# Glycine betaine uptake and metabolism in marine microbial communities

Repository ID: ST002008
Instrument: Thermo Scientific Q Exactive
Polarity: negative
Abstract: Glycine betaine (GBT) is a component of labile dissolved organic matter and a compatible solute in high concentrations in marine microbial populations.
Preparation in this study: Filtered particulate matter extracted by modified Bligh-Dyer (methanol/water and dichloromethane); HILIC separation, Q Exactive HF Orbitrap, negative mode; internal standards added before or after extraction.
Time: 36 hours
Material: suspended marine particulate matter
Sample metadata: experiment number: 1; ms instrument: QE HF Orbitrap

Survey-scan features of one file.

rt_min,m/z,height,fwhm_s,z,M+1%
0.32,123.448,8.8e4,8,-,-
0.34,228.116,1.9e5,7,-,-
0.34,80.916,7.5e4,7,-,-
0.36,154.087,1.7e5,49,-,-
0.40,162.078,4.5e5,21,-,-
0.40,124.051,4.5e5,8,-,-
0.40,123.067,3.7e5,10,-,-
0.40,104.024,1.9e5,8,-,-
0.40,204.089,1.6e5,8,-,-
0.40,227.105,1.2e5,9,-,-
0.42,158.007,4.7e5,76,-,-
0.42,138.910,2.0e5,31,-,-
0.44,61.027,3.1e5,8,-,-
0.44,60.957,2.3e5,17,-,-
0.44,239.140,1.2e5,42,-,-
0.45,87.044,4.3e5,61,-,-
0.45,60.974,1.8e5,33,-,-
0.45,283.629,7.8e4,9,-,-
0.47,100.039,4.4e5,39,-,-
0.47,61.010,2.1e5,7,-,-
0.47,80.011,1.8e5,34,-,-
0.48,61.017,2.8e5,11,-,-
0.50,194.905,5.6e5,57,-,-
0.51,60.967,7.3e5,12,-,-
0.51,228.106,1.9e5,5,-,-
0.51,101.023,1.3e5,8,-,-
0.55,129.091,1.7e5,30,-,-
0.55,143.915,1.1e5,13,-,-
0.55,80.916,1.0e5,7,-,-
0.56,87.019,1.3e5,14,-,-
0.58,61.027,3.2e5,28,-,-
0.58,96.959,2.0e5,14,-,-
0.58,195.905,1.1e5,33,-,-
0.64,188.093,1.4e5,10,-,-
0.66,90.009,5.9e5,6,-,-
0.66,122.035,4.7e5,11,-,-
0.66,93.008,4.2e5,5,-,-
0.66,198.078,2.8e5,7,-,-
0.66,162.078,2.7e5,6,-,-
0.66,225.089,1.8e5,8,-,-
0.67,136.051,7.8e5,7,-,-
0.67,163.062,7.7e5,4,-,-
0.67,134.035,7.0e5,8,-,-
0.67,66.009,7.0e5,6,-,-
0.67,138.066,6.9e5,5,-,-
0.67,133.051,6.8e5,8,-,-
0.67,186.078,6.7e5,7,-,-
0.67,124.051,6.6e5,5,-,-
0.67,157.051,6.4e5,8,-,-
0.67,150.066,6.4e5,4,-,-
0.67,148.051,6.0e5,7,-,-
0.67,110.035,5.9e5,4,-,-
0.67,118.040,5.7e5,8,-,-
0.67,95.024,5.6e5,4,-,-
0.67,99.019,5.5e5,5,-,-
0.67,96.056,3.9e5,4,-,-
0.67,134.071,3.7e5,11,-,-
0.67,108.056,3.7e5,11,-,-
0.67,97.040,3.5e5,6,-,-
0.67,177.078,3.3e5,7,-,-
0.67,161.083,3.3e5,5,-,-
0.67,125.035,2.7e5,6,-,-
0.67,135.067,2.6e5,6,-,-
0.67,160.062,2.4e5,12,-,-
0.67,111.019,2.4e5,21,-,-
0.67,185.083,2.3e5,12,-,-
0.67,173.046,2.2e5,6,-,-
0.67,137.035,2.2e5,6,-,-
0.67,191.093,2.1e5,12,-,-
0.67,200.094,2.0e5,6,-,-
0.67,61.999,1.9e5,11,-,-
0.67,216.089,1.8e5,6,-,-
0.67,174.078,1.8e5,6,-,-
0.67,146.035,1.6e5,12,-,-
0.69,178.902,2.1e5,44,-,-
0.69,227.202,1.7e5,28,-,-
0.75,60.957,2.3e5,8,-,-
0.75,102.055,1.5e5,23,-,-
0.75,336.327,1.2e5,7,-,-
0.77,61.004,2.5e5,16,-,-
0.80,121.051,7.5e5,4,-,-
0.80,81.045,6.7e5,4,-,-
0.80,186.078,6.4e5,6,-,-
0.80,171.067,5.1e5,7,-,-
0.80,161.083,2.2e5,8,-,-
0.80,135.067,2.1e5,10,-,-
0.80,325.184,1.2e5,13,-,-
0.82,131.035,6.8e5,6,-,-
0.82,110.035,4.4e5,3,-,-
0.83,101.023,1.0e5,7,-,-
0.85,164.035,1.9e5,66,-,-
0.85,154.524,8.3e4,9,-,-
0.86,228.089,2.1e5,26,-,-
0.88,163.062,5.3e5,4,-,-
0.88,121.051,5.0e5,4,-,-
0.88,256.236,3.2e5,80,-,-
0.90,87.019,1.3e5,10,-,-
0.90,281.249,1.2e5,8,-,-
0.91,60.870,5.4e5,23,-,-
0.93,244.875,1.3e5,24,-,-
0.93,195.905,9.1e4,9,-,-
0.96,60.870,6.1e5,8,-,-
0.97,228.086,1.9e5,9,-,-
0.97,136.891,1.2e5,18,-,-
0.99,122.966,1.6e5,30,-,-
1.01,96.008,1.3e5,18,-,-
1.01,102.055,9.5e4,11,-,-
1.02,95.024,7.9e5,6,-,-
1.02,122.035,7.7e5,10,-,-
1.02,124.051,7.7e5,4,-,-
1.02,118.040,7.4e5,7,-,-
1.02,138.066,7.3e5,5,-,-
1.02,177.078,6.4e5,8,-,-
1.02,173.083,5.9e5,7,-,-
1.02,96.056,5.6e5,8,-,-
1.02,162.067,5.6e5,6,-,-
1.02,65.997,5.5e5,8,-,-
1.02,161.083,5.1e5,8,-,-
1.02,99.019,4.8e5,4,-,-
1.02,97.040,4.8e5,5,-,-
1.02,146.071,4.1e5,9,-,-
1.02,114.019,3.1e5,9,-,-
1.02,225.089,3.1e5,6,-,-
1.02,137.035,2.7e5,6,-,-
1.02,74.024,1.7e5,15,-,-
1.02,96.976,8.2e4,8,-,-
1.04,227.202,1.4e5,29,-,-
1.04,128.034,1.1e5,7,-,-
1.05,239.140,1.2e5,10,-,-
1.07,61.115,6.9e5,22,-,-
1.07,228.079,1.8e5,13,-,-
1.07,96.959,1.2e5,13,-,-
1.10,90.970,1.0e5,13,-,-
1.13,284.268,3.1e5,172,-,-
1.15,87.008,1.4e5,36,-,-
1.15,195.905,9.4e4,12,-,-
1.19,61.002,5.6e5,8,-,-
1.19,141.000,1.5e5,33,-,-
1.21,210.059,3.4e5,26,-,-
1.23,96.969,1.1e5,10,-,-
1.24,136.891,1.4e5,8,-,-
1.24,115.039,1.0e5,16,-,-
1.24,112.984,9.0e4,9,-,-
1.27,61.005,1.9e5,11,-,-
1.31,61.010,1.5e5,10,-,-
1.31,96.959,1.1e5,5,-,-
1.32,61.017,7.9e5,8,-,-
1.32,92.049,1.7e5,27,-,-
1.32,128.034,1.3e5,17,-,-
1.32,80.916,1.1e5,10,-,-
1.34,61.999,2.0e5,5,-,-
1.34,178.902,1.3e5,10,-,-
1.34,123.901,1.1e5,10,-,-
1.35,61.027,3.3e5,24,-,-
1.37,228.071,2.3e5,28,-,-
1.37,225.089,1.8e5,5,-,-
1.37,160.051,1.2e5,17,-,-
1.38,105.045,7.6e5,9,-,-
1.38,68.013,7.6e5,4,-,-
1.38,121.051,7.3e5,5,-,-
1.38,82.029,7.2e5,4,-,-
1.38,133.051,7.0e5,4,-,-
1.38,130.040,6.4e5,5,-,-
1.38,136.051,6.3e5,4,-,-
1.38,163.062,6.1e5,4,-,-
1.38,123.055,6.0e5,4,-,-
1.38,131.035,5.9e5,6,-,-
1.38,118.040,5.8e5,5,-,-
1.38,81.045,5.8e5,5,-,-
1.38,134.035,5.6e5,6,-,-
1.38,171.067,5.5e5,7,-,-
1.38,159.067,5.3e5,4,-,-
1.38,157.051,5.1e5,4,-,-
1.38,148.051,4.9e5,4,-,-
1.38,99.019,4.9e5,4,-,-
1.38,110.035,4.8e5,7,-,-
1.38,186.078,4.6e5,5,-,-
1.38,95.024,4.3e5,4,-,-
1.38,65.997,4.3e5,5,-,-
1.38,108.019,4.0e5,3,-,-
1.38,90.009,4.0e5,5,-,-
1.38,107.024,3.9e5,5,-,-
1.38,111.055,3.8e5,4,-,-
1.38,175.062,3.8e5,5,-,-
1.38,138.066,3.4e5,14,-,-
1.38,124.051,3.3e5,5,-,-
1.38,108.056,2.9e5,7,-,-
1.38,116.024,2.6e5,9,-,-
1.38,93.008,2.5e5,9,-,-
1.38,149.046,2.5e5,8,-,-
1.38,172.062,2.4e5,20,-,-
1.38,121.040,2.1e5,14,-,-
1.38,146.072,2.0e5,17,-,-
1.38,213.088,1.9e5,7,-,-
1.38,111.019,1.7e5,9,-,-
1.38,202.073,1.5e5,20,-,-
1.38,183.067,1.4e5,13,-,-
1.38,119.060,1.4e5,17,-,-
1.38,188.093,9.9e4,19,-,-
1.40,60.870,6.3e5,19,-,-
1.40,228.932,2.3e5,96,-,-
1.43,210.078,1.8e5,8,-,-
1.43,216.089,1.6e5,12,-,-
1.43,96.008,1.4e5,29,-,-
1.43,239.140,1.2e5,18,-,-
1.46,154.087,1.4e5,12,-,-
1.46,112.985,9.9e4,8,-,-
1.48,117.928,5.2e5,21,-,-
1.48,189.078,2.2e5,10,-,-
1.48,123.067,1.7e5,13,-,-
1.48,200.094,1.5e5,12,-,-
1.48,184.062,1.3e5,8,-,-
1.48,146.035,1.0e5,5,-,-
1.48,100.003,9.8e4,10,-,-
1.49,96.959,9.5e4,15,-,-
1.51,110.035,4.5e5,5,-,-
1.51,147.067,4.0e5,6,-,-
1.51,122.035,3.9e5,11,-,-
1.51,177.077,2.4e5,8,-,-
1.51,190.073,2.3e5,6,-,-
1.51,161.083,2.0e5,7,-,-
1.51,74.024,1.8e5,10,-,-
1.51,225.089,1.7e5,7,-,-
1.51,119.024,1.3e5,16,-,-
1.54,227.202,1.4e5,11,-,-
1.54,115.039,1.2e5,21,-,-
1.56,61.009,1.9e5,8,-,-
1.59,61.002,5.4e5,4,-,-
1.59,167.057,1.2e5,18,-,-
1.62,154.087,1.3e5,11,-,-
1.64,128.034,9.0e4,6,-,-
1.65,88.003,1.4e5,13,-,-
1.67,171.067,6.5e5,10,-,-
1.67,177.078,3.4e5,8,-,-
1.67,61.027,2.6e5,22,-,-
1.67,200.094,2.5e5,8,-,-
1.67,189.078,2.3e5,10,-,-
1.67,213.088,2.3e5,8,-,-
1.67,188.939,2.2e5,39,-,-
1.67,210.078,2.1e5,8,-,-
1.67,156.056,1.8e5,8,-,-
1.67,336.328,1.4e5,36,-,-
1.67,173.046,1.3e5,8,-,-
1.68,317.140,4.8e5,7,-,-
1.68,61.006,2.0e5,8,-,-
1.70,133.051,6.1e5,9,-,-
1.70,159.067,4.9e5,8,-,-
1.70,162.067,3.3e5,9,-,-
1.70,135.067,2.0e5,8,-,-
1.70,225.089,1.8e5,8,-,-
1.70,149.046,1.8e5,9,-,-
1.70,216.089,1.7e5,8,-,-
1.70,133.040,1.6e5,7,-,-
1.70,123.067,1.5e5,6,-,-
1.71,61.002,3.2e5,10,-,-
1.71,117.018,1.2e5,21,-,-
1.71,165.078,9.1e4,14,-,-
1.74,105.045,8.0e5,9,-,-
1.74,130.040,6.7e5,10,-,-
1.74,116.024,2.4e5,19,-,-
1.74,161.083,2.1e5,24,-,-
1.74,65.997,1.9e5,8,-,-
1.74,311.169,1.9e5,154,-,-
1.74,93.008,1.4e5,8,-,-
1.74,107.037,1.2e5,11,-,-
1.78,61.017,7.6e5,8,-,-
1.79,228.061,2.1e5,21,-,-
1.79,123.901,1.0e5,10,-,-
1.81,273.186,7.6e5,7,1,28
1.81,239.129,2.0e5,9,-,-
1.82,146.965,1.0e5,17,-,-
1.82,101.034,9.5e4,10,-,-
1.84,229.144,2.1e5,6,-,-
1.84,371.077,1.4e5,4,-,-
1.84,287.166,1.3e5,6,-,-
1.84,102.055,1.1e5,11,-,-
1.85,118.991,6.0e5,5,-,-
1.85,60.870,5.8e5,6,-,-
1.85,241.145,1.8e5,5,-,-
1.85,227.202,1.7e5,44,-,-
1.85,249.186,1.7e5,6,-,-
1.85,111.019,1.1e5,8,-,-
1.87,225.186,2.1e5,6,-,-
1.87,325.203,1.4e5,8,-,-
1.89,289.181,7.7e5,8,1,28
1.89,221.155,2.7e5,7,-,-
1.90,333.208,6.9e5,13,1,24
1.90,201.149,2.1e5,5,-,-
1.90,96.959,1.2e5,19,-,-
1.92,61.003,2.9e5,8,-,-
1.93,131.035,7.9e5,8,-,-
1.93,118.040,7.2e5,7,-,-
1.93,123.055,7.2e5,8,-,-
1.93,134.035,6.8e5,8,-,-
1.93,111.055,6.6e5,8,-,-
1.93,99.019,4.7e5,14,-,-
1.93,291.197,4.3e5,8,-,-
1.93,305.176,4.3e5,8,-,-
1.93,74.024,4.0e5,5,-,-
1.93,90.009,3.9e5,11,-,-
1.93,95.024,3.8e5,10,-,-
1.93,93.008,3.7e5,8,-,-
1.93,69.008,3.5e5,7,-,-
1.93,146.071,3.3e5,13,-,-
1.93,108.019,3.2e5,8,-,-
1.93,67.029,2.9e5,10,-,-
1.93,121.040,2.2e5,13,-,-
1.93,137.035,2.1e5,12,-,-
1.93,331.192,2.0e5,5,-,-
1.93,146.035,1.8e5,15,-,-
1.93,215.165,1.6e5,11,-,-
1.95,307.192,4.1e5,8,-,-
1.95,187.133,3.6e5,10,-,-
1.95,61.998,2.0e5,9,-,-
1.95,401.088,1.9e5,6,-,-
1.95,92.049,1.5e5,22,-,-
1.95,141.001,1.0e5,10,-,-
1.96,185.154,7.0e5,7,-,-
1.96,197.154,1.2e5,8,-,-
1.98,171.067,6.0e5,11,-,-
1.98,163.062,5.9e5,12,-,-
1.98,150.066,5.8e5,11,-,-
1.98,186.078,5.5e5,8,-,-
1.98,337.239,3.7e5,7,-,-
1.98,135.067,3.4e5,7,-,-
1.98,61.027,3.1e5,10,-,-
1.98,108.056,2.8e5,16,-,-
1.98,97.040,2.6e5,20,-,-
1.98,149.046,2.4e5,13,-,-
1.98,123.067,2.3e5,12,-,-
1.98,184.062,2.1e5,8,-,-
1.98,239.105,1.4e5,8,-,-
1.98,167.057,1.0e5,8,-,-
1.98,192.986,1.0e5,8,-,-
2.00,148.051,6.6e5,14,-,-
2.00,157.051,6.3e5,11,-,-
2.00,81.045,6.1e5,9,-,-
2.00,159.067,6.0e5,12,-,-
2.00,147.067,5.3e5,8,-,-
2.00,124.051,5.0e5,8,-,-
2.00,110.035,4.9e5,8,-,-
2.00,138.066,4.7e5,5,-,-
2.00,177.078,3.4e5,5,-,-
2.00,134.071,3.0e5,12,-,-
2.00,125.035,2.8e5,8,-,-
2.00,190.073,2.7e5,8,-,-
2.00,162.078,2.7e5,11,-,-
2.00,225.089,2.6e5,8,-,-
2.00,174.078,2.1e5,9,-,-
2.00,213.089,2.1e5,8,-,-
2.00,84.019,2.1e5,9,-,-
2.00,161.046,1.8e5,8,-,-
2.00,191.093,1.8e5,8,-,-
2.00,148.062,1.7e5,8,-,-
2.00,216.089,1.6e5,8,-,-
2.00,98.035,1.2e5,6,-,-
2.00,191.987,1.2e5,7,-,-
2.01,253.145,4.4e5,8,-,-
2.01,311.187,1.6e5,6,-,-
2.01,117.019,8.2e4,4,-,-
2.03,239.972,3.5e5,7,-,-
2.04,349.202,1.5e5,11,-,-
2.07,309.207,2.5e5,13,-,-
2.07,213.149,1.9e5,10,-,-
2.07,80.011,1.8e5,12,-,-
2.07,122.966,1.6e5,38,-,-
2.09,60.974,2.0e5,21,-,-
2.09,211.134,1.5e5,9,-,-
2.11,177.091,1.4e5,8,-,-
2.12,228.055,2.2e5,22,-,-
2.12,61.037,1.9e5,18,-,-
2.14,159.102,4.1e5,7,-,-
2.14,199.134,1.9e5,12,-,-
2.14,112.998,1.8e5,12,-,-
2.14,115.039,1.2e5,13,-,-
2.15,229.181,1.8e5,7,-,-
2.17,207.012,4.3e5,9,-,-
2.17,112.985,3.4e5,8,-,-
2.17,227.129,1.4e5,6,-,-
2.20,108.019,2.2e5,7,-,-
2.20,185.027,1.8e5,6,-,-
2.22,80.916,1.6e5,11,-,-
2.22,323.187,1.4e5,5,-,-
2.23,351.218,4.0e5,13,-,-
2.23,110.035,3.2e5,7,-,-
2.23,93.008,2.1e5,14,-,-
2.23,121.040,2.0e5,6,-,-
2.23,116.024,1.9e5,6,-,-
2.23,155.071,1.6e5,8,-,-
2.23,183.067,1.5e5,11,-,-
2.23,123.901,1.4e5,19,-,-
2.23,118.926,1.2e5,8,-,-
2.25,133.051,8.0e5,4,-,-
2.25,136.051,6.9e5,4,-,-
2.25,147.067,6.8e5,4,-,-
2.25,186.078,6.3e5,4,-,-
2.25,163.062,6.2e5,10,-,-
2.25,150.066,6.2e5,4,-,-
2.25,82.029,5.9e5,7,-,-
2.25,159.067,5.8e5,8,-,-
